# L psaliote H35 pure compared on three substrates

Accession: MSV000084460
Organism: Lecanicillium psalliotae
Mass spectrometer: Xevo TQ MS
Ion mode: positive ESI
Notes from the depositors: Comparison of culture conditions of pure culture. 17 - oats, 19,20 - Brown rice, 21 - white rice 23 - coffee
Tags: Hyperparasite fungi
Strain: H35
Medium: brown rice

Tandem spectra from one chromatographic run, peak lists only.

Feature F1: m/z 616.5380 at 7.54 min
- 10–30 %: 81.0711 / 119.0849 / 145.1036 / 173.1349 / 199.1447 / 243.2087 / 301.2489 / 317.2807 / 337.2779 / 503.3693 / 503.4089 / 523.4355 / 523.4562 / 525.4599 / 541.4612 / 542.4633 / 559.4746 / 600.5172
- 30–70 %: 135.1188 / 599.5014
- > 70 %: 597.4858 / 598.4907

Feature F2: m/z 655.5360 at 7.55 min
- > 70 %: 375.2361

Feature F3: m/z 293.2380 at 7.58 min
- ≤ 10 %: 95.0852 / 123.1152 / 151.1455 / 205.1925 / 275.1945 / 279.1564
- 10–30 %: 81.0724 / 95.0523 / 121.0964 / 161.1296 / 165.1670 / 177.1681 / 232.0450 / 276.2842
- 30–70 %: 67.0560 / 275.2833 / 277.2148
- > 70 %: 275.2719

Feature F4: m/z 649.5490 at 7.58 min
- 10–30 %: 243.2216 / 317.2468 / 337.2573 / 339.2942 / 393.2613 / 394.2742 / 517.6258 / 521.3809
- 30–70 %: 634.5125
- > 70 %: 337.2342

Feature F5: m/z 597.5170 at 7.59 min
- 10–30 %: 107.0883 / 109.1045 / 157.1036 / 173.1325 / 175.1533 / 187.1488 / 201.1703 / 299.2307 / 317.2432 / 411.3304 / 415.3595 / 471.3826 / 579.4780 / 580.4629
- 30–70 %: 243.2112 / 261.2207 / 505.4432 / 524.4578 / 541.4455 / 541.4682 / 542.4625
- > 70 %: 523.4489

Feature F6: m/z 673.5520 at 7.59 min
- 10–30 %: 197.1855 / 314.2726 / 321.2408 / 375.2520 / 387.3515 / 391.2468 / 613.5527 / 661.7324 / 671.5350
- 30–70 %: 287.1188 / 656.3951
- > 70 %: 184.0758

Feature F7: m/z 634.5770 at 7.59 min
- ≤ 10 %: 245.2257 / 261.2167 / 307.2765 / 307.3011 / 339.2630 / 341.2796 / 341.3160
- 10–30 %: 176.1567 / 222.1911 / 271.1955 / 305.2654 / 324.2866 / 336.2880 / 337.2756 / 355.2837 / 493.3885 / 579.8724 / 616.5334
- 30–70 %: 304.2594 / 306.2763 / 323.2775
- > 70 %: 322.2736

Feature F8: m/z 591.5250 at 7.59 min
- 10–30 %: 97.1001 / 159.1156 / 163.1102 / 173.1350 / 177.1608 / 263.2296 / 280.2376 / 387.1525 / 450.5149 / 514.2452 / 550.3517 / 577.3966
- 30–70 %: 277.2201 / 279.2310 / 281.0536 / 313.2724 / 335.2509 / 373.2784 / 509.3432 / 566.5583
- > 70 %: 261.2163 / 314.2798

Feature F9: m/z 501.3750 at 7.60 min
- ≤ 10 %: 81.0697 / 107.0828 / 109.1027 / 199.1441 / 265.2589 / 277.2048 / 289.2463 / 298.2371 / 389.2145 / 393.3140 / 413.3313 / 429.3411 / 447.2764 / 462.3287 / 485.3407 / 485.3617 / 496.7668
- 10–30 %: 334.1601 / 350.1700 / 411.3221 / 445.2794
- > 70 %: 501.3770

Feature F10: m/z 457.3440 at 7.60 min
- ≤ 10 %: 67.0338 / 134.1024 / 145.0983 / 194.1610 / 202.1223 / 203.1841 / 215.1855 / 227.1418 / 291.2106 / 319.2253 / 351.2746 / 401.2233 / 402.2330 / 404.2563 / 409.0448 / 411.1581 / 411.3505 / 413.3391 / 416.3104 / 421.3249
- > 70 %: 457.3504

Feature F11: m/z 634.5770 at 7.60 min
- ≤ 10 %: 141.1314 / 151.1178 / 264.2446 / 270.2290 / 279.2319 / 307.2621 / 307.2896 / 308.2716 / 324.2773 / 336.2994 / 353.2690 / 355.2810 / 517.4031 / 548.2880 / 618.5254
- 10–30 %: 167.1378 / 304.2648 / 306.2800 / 617.5258
- 30–70 %: 323.2787 / 616.5121
- > 70 %: 322.2727

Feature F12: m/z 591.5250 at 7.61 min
- 10–30 %: 81.0695 / 93.0691 / 97.0984 / 121.0998 / 163.1534 / 237.1891 / 257.2361 / 262.2208 / 280.2348 / 281.2325 / 450.4437 / 468.4603 / 551.3452 / 566.5728
- 30–70 %: 123.1210 / 261.2150 / 313.2639 / 313.2780 / 335.2604 / 573.4858 / 575.5889
- > 70 %: 412.3191

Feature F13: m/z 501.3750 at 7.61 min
- ≤ 10 %: 109.0997 / 131.0821 / 193.1580 / 239.1243 / 245.1823 / 259.2178 / 263.1974 / 371.1974 / 389.2268 / 393.3099 / 393.4093 / 407.3177 / 410.3521 / 411.3214 / 411.3385 / 445.2870 / 450.3208 / 462.1358 / 485.3704 / 486.3682
- 10–30 %: 257.1105
- > 70 %: 501.3733

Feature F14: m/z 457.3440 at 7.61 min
- ≤ 10 %: 81.0704 / 157.1023 / 165.0944 / 187.1539 / 196.1286 / 203.0996 / 235.1471 / 245.2267 / 265.1932 / 297.2740 / 331.2644 / 345.1674 / 383.2916 / 401.2578 / 411.1596 / 417.3118 / 421.2960 / 429.2458 / 443.2943
- 10–30 %: 171.1082 / 401.2259
- > 70 %: 457.3398

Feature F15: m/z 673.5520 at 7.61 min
- 10–30 %: 221.1480 / 335.2182
- > 70 %: 184.0740

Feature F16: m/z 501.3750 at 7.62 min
- ≤ 10 %: 73.0432 / 187.1395 / 196.1145 / 202.1599 / 281.2258 / 285.2128 / 315.2262 / 333.1623 / 340.2860 / 341.3111 / 389.2295 / 391.2095 / 393.3182 / 394.3096 / 411.2919 / 411.3096 / 457.3056 / 463.3055 / 472.2481 / 485.3886
- 10–30 %: 445.2932
- > 70 %: 501.3780

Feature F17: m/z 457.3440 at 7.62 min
- ≤ 10 %: 122.1056 / 145.1076 / 147.1286 / 149.1024 / 188.8166 / 195.1758 / 238.9743 / 245.1449 / 364.3171 / 403.2356 / 423.3128 / 440.3521 / 442.3749
- 10–30 %: 363.1722
- > 70 %: 457.3492

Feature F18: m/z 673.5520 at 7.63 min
- 10–30 %: 243.2024 / 359.3291 / 503.4177 / 545.4081 / 573.1584 / 656.5344
- > 70 %: 184.0701

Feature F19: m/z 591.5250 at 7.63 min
- 10–30 %: 145.0963 / 149.1349 / 167.1480 / 261.2401 / 280.2241 / 313.2864 / 314.2749 / 317.2156 / 335.2558 / 350.1828 / 375.1758 / 430.3700 / 453.4146
- 30–70 %: 165.0786 / 282.2550 / 310.3045 / 313.2695 / 452.4434 / 473.3406 / 566.5682 / 576.5590
- > 70 %: 450.4452

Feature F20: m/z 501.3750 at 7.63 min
- ≤ 10 %: 141.0872 / 164.0823 / 170.1088 / 183.1197 / 269.1925 / 291.1103 / 309.2119 / 347.1813 / 356.3149 / 383.3153 / 385.2307 / 390.2154 / 393.3143 / 394.3297 / 411.3303 / 412.3384 / 425.2874 / 445.2759 / 445.3037 / 447.2672
- 10–30 %: 389.2282
- > 70 %: 501.3789

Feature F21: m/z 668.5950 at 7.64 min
- 10–30 %: 97.1084 / 111.1164 / 177.1711 / 181.1591 / 184.0782 / 194.1585 / 229.1477 / 356.2990 / 616.4971 / 627.3525 / 633.5248
- 30–70 %: 97.0997 / 213.1476 / 261.2180 / 337.2764 / 338.2669 / 355.2821 / 491.3517 / 533.4213 / 615.4965 / 633.4971
- > 70 %: 339.2923

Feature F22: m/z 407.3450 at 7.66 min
- 10–30 %: 199.1433 / 207.0693 / 239.1714 / 241.1905 / 241.1999 / 243.2064 / 267.2076 / 283.2262 / 295.2473 / 350.2894 / 354.2491 / 363.3018
- 30–70 %: 93.0710 / 133.1032 / 175.1449 / 179.1895 / 215.1841 / 217.1865 / 231.2136 / 338.2950 / 365.3249
- > 70 %: 257.2124

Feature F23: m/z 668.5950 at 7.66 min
- 10–30 %: 81.0703 / 97.0683 / 156.1507 / 187.1436 / 253.2659 / 263.2297 / 335.2463 / 338.2812 / 339.3001 / 353.2540 / 355.2983 / 491.3712 / 598.5000 / 615.4971 / 616.4930 / 618.5562 / 625.4073 / 633.5099
- 30–70 %: 245.2291 / 355.2811 / 617.5094
- > 70 %: 353.2721

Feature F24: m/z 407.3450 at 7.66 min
- 30–70 %: 109.1004 / 145.1060 / 185.1256 / 200.1541 / 215.1782 / 263.2065 / 269.2325 / 283.2001 / 297.2213 / 309.2638 / 326.2949 / 333.2218 / 351.2880 / 393.3795
- > 70 %: 69.0720 / 137.1367 / 161.1290 / 187.1581 / 189.1666 / 213.1635 / 295.2374 / 305.2521

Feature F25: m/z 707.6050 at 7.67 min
- 30–70 %: 95.0834 / 496.3984
- > 70 %: 267.1309 / 321.2483 / 362.8058 / 409.2850

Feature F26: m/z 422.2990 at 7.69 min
- 10–30 %: 135.1182 / 161.1007 / 165.0876 / 187.1434 / 191.1805 / 205.1125 / 217.1926 / 257.2241 / 273.2576 / 311.2344 / 380.2744 / 404.2907 / 407.2926 / 407.3385 / 408.3784
- 30–70 %: 123.1148 / 189.0959 / 202.1685 / 203.1778 / 260.1673 / 313.2116
- > 70 %: 217.1242

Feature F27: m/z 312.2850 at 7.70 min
- 30–70 %: 57.0689 / 133.1107 / 135.1229 / 145.0984 / 147.1243 / 159.1200 / 171.0304 / 187.1508 / 206.1909 / 211.1363 / 213.1594 / 229.2033 / 257.2277 / 270.0622 / 272.2849 / 274.0481 / 275.1855 / 287.1792
- > 70 %: 95.0845 / 161.1353 / 259.1004 / 271.2082

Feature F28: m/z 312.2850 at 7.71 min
- 10–30 %: 81.0728 / 136.1208 / 185.0988 / 185.1342 / 233.1078 / 272.1510 / 297.2202
- 30–70 %: 81.0933 / 231.0091 / 270.9929 / 272.2806
- > 70 %: 270.2687

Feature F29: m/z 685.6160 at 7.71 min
- 10–30 %: 109.0988 / 137.1332 / 239.2327 / 245.2143 / 266.9967 / 332.1039 / 351.1434 / 397.2246 / 416.2276 / 619.5139
- 30–70 %: 263.2356 / 264.2437 / 313.2711 / 337.2809 / 341.0211 / 355.2805 / 415.2272 / 483.3639 / 635.5112 / 653.4666 / 683.5847
- > 70 %: 337.2675

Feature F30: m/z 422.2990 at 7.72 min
- 10–30 %: 137.1338 / 149.1268 / 159.1211 / 177.1651 / 185.1287 / 187.1486 / 189.1663 / 255.2116 / 365.1846
- 30–70 %: 131.0833 / 163.1471 / 165.0927 / 175.0760 / 189.0898 / 203.1817 / 205.2039 / 218.1280 / 255.1378 / 269.2278 / 327.2306 / 407.3684
- > 70 %: 217.1230

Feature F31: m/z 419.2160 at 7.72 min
- 10–30 %: 135.0787 / 147.1219 / 175.0779 / 209.1403 / 225.1688 / 283.1720 / 283.2542 / 323.1953 / 326.2011 / 379.2583
- 30–70 %: 119.0913 / 137.0986 / 205.1207 / 217.1223 / 229.1235 / 251.0485 / 294.2317 / 295.0983 / 297.9967 / 309.0780
- > 70 %: 204.1094 / 307.1049

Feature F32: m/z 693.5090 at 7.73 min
- 10–30 %: 157.0194 / 193.0814 / 251.1196 / 338.2746 / 355.1301 / 361.3171 / 437.2150 / 474.9980 / 533.4236 / 568.2861 / 592.5277 / 594.4019 / 608.3493 / 631.4982 / 641.4461
- 30–70 %: 161.1309 / 184.0701 / 411.1666 / 434.3365 / 505.3492 / 676.4244
- > 70 %: 693.5064

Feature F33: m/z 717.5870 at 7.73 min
- 10–30 %: 149.0561 / 163.1418 / 309.0974 / 317.2221 / 381.2696 / 395.3638 / 531.3973 / 619.4666 / 639.4972 / 673.2132
- 30–70 %: 107.0867 / 159.1105 / 160.1154 / 169.1031 / 173.1243 / 340.2074 / 349.2408 / 548.8287 / 585.4208 / 658.5087
- > 70 %: 283.2691 / 657.5071

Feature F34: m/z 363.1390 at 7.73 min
- 10–30 %: 109.1014 / 121.0965 / 135.1121 / 135.1203 / 136.0085 / 163.1169 / 187.1526 / 191.1402 / 211.1448 / 213.1241 / 233.0363 / 251.0626 / 254.2520 / 279.2155 / 303.2721 / 305.1672 / 308.1046 / 337.1577
- 30–70 %: 215.1801 / 346.2226
- > 70 %: 251.0497

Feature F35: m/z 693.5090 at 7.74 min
- 10–30 %: 174.9951 / 240.1539 / 272.1720 / 293.2122 / 300.2974 / 321.2597 / 339.1354 / 342.1764 / 593.4028 / 635.4796
- 30–70 %: 163.0399 / 173.0775 / 184.0738 / 224.0422 / 413.1616 / 435.2462 / 484.2614 / 503.3155 / 628.4604 / 650.6346
- > 70 %: 227.0752 / 633.5273

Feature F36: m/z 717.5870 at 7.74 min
- 10–30 %: 144.1172 / 217.1301 / 237.1493 / 282.2835 / 381.2538 / 411.0316 / 419.2854 / 437.2841 / 447.3903 / 473.3581 / 531.3760 / 598.4532 / 602.4238 / 658.5242 / 661.3971 / 661.4808 / 672.3596 / 699.4908
- 30–70 %: 308.2125 / 657.4878 / 657.5117
- > 70 %: 295.2238

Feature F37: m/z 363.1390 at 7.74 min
- ≤ 10 %: 255.2168 / 308.1052 / 323.1517 / 348.2455
- 10–30 %: 163.0132 / 176.9651 / 227.1873 / 231.0922 / 274.2188 / 281.9713 / 309.1531 / 324.9997 / 349.1306 / 349.2524
- 30–70 %: 307.1078
- > 70 %: 251.0453 / 326.3460

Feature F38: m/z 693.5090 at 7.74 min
- 10–30 %: 113.0939 / 157.0971 / 181.1096 / 184.0633 / 184.0840 / 211.0572 / 309.2591 / 411.1656 / 523.3896 / 650.4933
- 30–70 %: 91.0509 / 95.0908 / 145.1029 / 295.0594 / 353.2310 / 364.2896 / 627.5470 / 628.4595 / 674.4979 / 677.4216 / 679.8314
- > 70 %: 693.5067

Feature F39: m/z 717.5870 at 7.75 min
- 10–30 %: 91.0788 / 337.2351 / 379.3268 / 381.2556 / 417.2377 / 436.2729 / 438.5237 / 463.3625 / 503.2832 / 556.4879 / 655.5022 / 657.4786 / 658.5273 / 659.4968 / 664.4919 / 670.4952 / 683.4941
- 30–70 %: 203.1825 / 437.2101 / 531.3605 / 658.5076
- > 70 %: 657.5076

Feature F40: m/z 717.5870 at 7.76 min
- 10–30 %: 155.0998 / 195.1220 / 212.1620 / 227.1232 / 338.1759 / 381.2746 / 381.3528 / 396.3224 / 433.3289 / 435.3089 / 493.3751 / 507.2910 / 511.3940 / 536.5121
- 30–70 %: 437.2149 / 437.2947 / 617.5233 / 657.5071 / 658.5169 / 701.4767
- > 70 %: 388.2162 / 531.3740

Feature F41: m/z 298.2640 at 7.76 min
- 10–30 %: 55.9404 / 149.1036 / 216.1651
- 30–70 %: 81.0665 / 119.0941 / 123.1176 / 174.0256 / 215.2183 / 234.9109 / 238.2904 / 257.2199 / 257.2531
- > 70 %: 157.1065 / 189.0448 / 256.2694

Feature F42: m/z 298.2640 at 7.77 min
- 10–30 %: 105.0499 / 169.9888 / 174.8633 / 191.1420 / 217.8815 / 274.3172 / 281.0414
- 30–70 %: 117.0760 / 141.1087 / 211.1458
- > 70 %: 256.2641

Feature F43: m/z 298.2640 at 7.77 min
- 10–30 %: 143.0913 / 199.1426 / 217.8913 / 223.1584 / 279.1978
- 30–70 %: 109.1072 / 115.9667 / 165.0547 / 185.8710 / 215.1456 / 215.2600 / 253.2684 / 256.2641
- > 70 %: 159.1131

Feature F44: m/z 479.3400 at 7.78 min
- 10–30 %: 123.1141 / 213.1792 / 215.1781 / 376.2603 / 396.3012 / 399.3604 / 437.3257 / 442.1556
- 30–70 %: 97.0302 / 133.0919 / 198.1495 / 201.1304 / 283.3529 / 329.2410 / 368.3069 / 371.2459 / 415.3450
- > 70 %: 125.1006 / 175.1097 / 307.2743 / 441.3401

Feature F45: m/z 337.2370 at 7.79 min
- ≤ 10 %: 81.0706 / 161.1282 / 278.2834
- 10–30 %: 299.3125
- > 70 %: 298.3100

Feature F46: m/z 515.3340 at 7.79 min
- ≤ 10 %: 291.0790 / 348.1422 / 363.1744 / 405.2089 / 460.2585 / 460.2767
- 10–30 %: 347.1405 / 404.2049 / 515.3317
- 30–70 %: 459.2655
- > 70 %: 403.2022

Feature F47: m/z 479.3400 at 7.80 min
- 10–30 %: 175.1505 / 345.2998 / 398.0963 / 430.8085 / 441.2496 / 462.4035
- 30–70 %: 177.1011 / 283.1602 / 283.1841 / 341.2477 / 353.3503 / 395.3073 / 439.3147 / 441.3169 / 448.2695 / 472.1682
- > 70 %: 198.1439 / 269.0511

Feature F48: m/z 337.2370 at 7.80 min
- ≤ 10 %: 95.0872 / 121.1009 / 163.1483
- 10–30 %: 299.3142
- > 70 %: 298.3102

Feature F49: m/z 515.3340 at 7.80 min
- ≤ 10 %: 291.0795 / 348.1418 / 405.2087
- 10–30 %: 347.1397 / 404.2060 / 460.2694 / 515.3270
- 30–70 %: 459.2652
- > 70 %: 403.2032

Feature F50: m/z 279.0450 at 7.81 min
- ≤ 10 %: 81.0698 / 83.0877 / 109.1048 / 135.1153 / 139.1217 / 150.1342 / 160.1207 / 168.9757 / 172.1137 / 172.1787 / 173.0547 / 174.0590 / 195.0264 / 195.1357 / 202.0476 / 209.1433 / 223.1625 / 227.1735 / 241.9005 / 265.2469
- 10–30 %: 199.9408
- > 70 %: 201.0437

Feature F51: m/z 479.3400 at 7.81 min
- 30–70 %: 162.1358 / 215.1720
- > 70 %: 121.1039 / 155.0862 / 271.1746

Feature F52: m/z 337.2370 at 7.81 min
- ≤ 10 %: 69.0724 / 96.0970 / 97.0992 / 109.1032 / 119.0899 / 122.1066 / 135.1181 / 137.1368 / 150.1352 / 161.1309 / 167.1500 / 173.1322 / 191.1817 / 192.1782 / 205.1189 / 300.3246
- 10–30 %: 299.3095
- > 70 %: 298.3107

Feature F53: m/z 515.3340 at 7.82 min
- ≤ 10 %: 291.0777 / 348.1448 / 405.2071
- 10–30 %: 347.1417 / 404.2061 / 460.2690 / 515.3271
- 30–70 %: 459.2660
- > 70 %: 403.2034

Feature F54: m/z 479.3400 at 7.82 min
- 10–30 %: 133.0842 / 159.1175 / 198.1521 / 219.0685 / 299.1789 / 375.2795 / 422.3348 / 462.3651 / 471.1214
- 30–70 %: 133.0650 / 215.1224 / 259.1680 / 315.2309 / 325.3056 / 389.1649 / 437.4510 / 461.3460
- > 70 %: 477.3757

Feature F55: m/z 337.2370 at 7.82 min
- ≤ 10 %: 133.1035 / 135.1128 / 137.1318 / 165.1108 / 169.1066 / 203.1846 / 246.2294 / 247.2362 / 251.1822 / 263.2336 / 266.2601 / 300.3018 / 301.0576 / 304.3130 / 319.1635 / 321.2952
- 10–30 %: 299.3089
- > 70 %: 298.3107

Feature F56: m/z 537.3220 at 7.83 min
- 10–30 %: 133.0845 / 192.8342 / 205.0538 / 235.1838 / 249.2292 / 363.7993 / 408.7975 / 460.3515 / 524.0668
- 30–70 %: 177.1162 / 236.2406 / 245.9032 / 246.7857 / 305.2451 / 335.2099 / 395.9751 / 429.2608 / 472.3714 / 485.3257
- > 70 %: 264.2654 / 340.3290 / 501.3299

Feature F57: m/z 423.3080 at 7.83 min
- ≤ 10 %: 93.0703 / 99.0464 / 149.1022 / 161.1270 / 167.0659 / 175.1172 / 175.1446 / 201.1603 / 327.2306
- 10–30 %: 135.1204 / 147.1210 / 163.1133 / 163.1423 / 166.0892 / 187.1107 / 190.1020 / 191.1069 / 203.1103 / 203.1773 / 205.1207 / 219.1401
- > 70 %: 165.0903

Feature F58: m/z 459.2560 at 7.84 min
- ≤ 10 %: 145.1013 / 150.1371 / 160.1182 / 197.0425 / 197.9425 / 231.1115 / 237.1655 / 241.1977 / 266.2943 / 291.0697 / 291.0844 / 292.0827 / 348.1404 / 362.2697 / 402.2247 / 403.2421 / 404.1931 / 405.2026 / 441.3526
- 10–30 %: 419.2830
- 30–70 %: 347.1369
- > 70 %: 403.2054

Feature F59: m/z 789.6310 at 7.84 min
- 10–30 %: 132.0784 / 135.1390 / 159.0855 / 210.0784 / 493.3307 / 494.2682 / 564.4728 / 582.7516 / 583.5157 / 609.5056 / 610.5012 / 627.5059 / 631.5262 / 700.4468 / 758.5149
- 30–70 %: 135.0461 / 145.0288 / 146.0570 / 188.0719 / 582.5074
- > 70 %: 163.0405 / 581.5081

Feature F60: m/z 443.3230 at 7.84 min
- 10–30 %: 106.0710 / 137.0601 / 155.9986 / 168.0265 / 178.9779 / 261.0495 / 289.2111 / 349.2407 / 401.2149 / 427.3110
- 30–70 %: 115.9656 / 147.1231 / 165.0932 / 217.1869 / 239.0014 / 246.2337 / 265.1751 / 274.2324 / 318.7870 / 323.0749 / 429.3704
- > 70 %: 187.0394
